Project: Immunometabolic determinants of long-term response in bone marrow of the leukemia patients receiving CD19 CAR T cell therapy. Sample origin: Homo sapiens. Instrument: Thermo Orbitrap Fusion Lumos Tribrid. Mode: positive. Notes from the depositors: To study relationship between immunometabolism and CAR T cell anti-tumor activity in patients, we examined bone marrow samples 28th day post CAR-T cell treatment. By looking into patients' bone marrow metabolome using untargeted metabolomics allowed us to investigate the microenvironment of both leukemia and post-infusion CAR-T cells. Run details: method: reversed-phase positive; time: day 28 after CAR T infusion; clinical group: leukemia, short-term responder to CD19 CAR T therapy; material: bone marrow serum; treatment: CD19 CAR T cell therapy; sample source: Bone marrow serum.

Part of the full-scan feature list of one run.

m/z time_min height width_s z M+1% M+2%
371.1012 0.04 1.8e7 3 1 30 17
139.9822 0.28 2.8e7 47 - - -
371.1012 0.60 1.7e7 24 1 29 18
130.0167 0.84 8.2e6 6 1 3 -
112.0062 0.84 7.5e6 6 1 4 -
102.9702 0.85 4.4e7 4 1 1 1
167.0128 0.85 2.0e7 7 1 6 -
125.9863 0.86 2.6e8 6 1 4 1
143.9968 0.86 4.9e7 7 1 3 1
151.0352 0.86 2.5e7 6 1 3 15
120.9808 0.86 7.6e6 5 - - -
128.0191 0.87 5.4e7 6 1 13 1
110.0087 0.87 5.1e7 6 1 14 1
214.9176 0.87 4.6e7 6 1 3 1
232.9283 0.87 4.5e7 6 - - -
255.9442 0.87 2.5e7 7 1 6 2
216.9507 0.87 2.2e7 6 1 11 13
239.9667 0.87 1.4e7 6 1 13 2
344.8754 0.87 1.2e7 6 1 6 -
474.8332 0.87 9.9e6 6 1 8 -
130.9651 0.87 7.5e6 6 - - -
102.9703 0.88 4.3e7 4 - - -
362.8861 0.89 1.0e7 6 1 6 -
418.8801 0.92 1.3e7 3 - - -
350.8924 0.92 1.2e7 3 - - -
282.9051 0.92 1.0e7 3 - - -
220.9347 0.93 1.8e7 4 1 3 -
486.8673 0.93 1.1e7 3 1 8 -
554.8546 0.93 9.2e6 3 1 10 -
758.8166 0.93 8.7e6 3 1 15 -
622.8421 0.93 8.5e6 3 1 11 -
690.8295 0.93 8.3e6 3 1 13 -
288.9222 0.93 3.7e7 4 1 5 -
424.8971 0.94 2.3e7 4 1 7 -
696.8464 0.94 2.1e7 4 - - -
628.8591 0.94 2.0e7 3 - - -
492.8843 0.94 1.9e7 4 1 9 -
764.8338 0.94 1.8e7 4 - - -
560.8716 0.94 1.8e7 3 - - -
356.9094 0.94 1.7e7 4 1 5 -
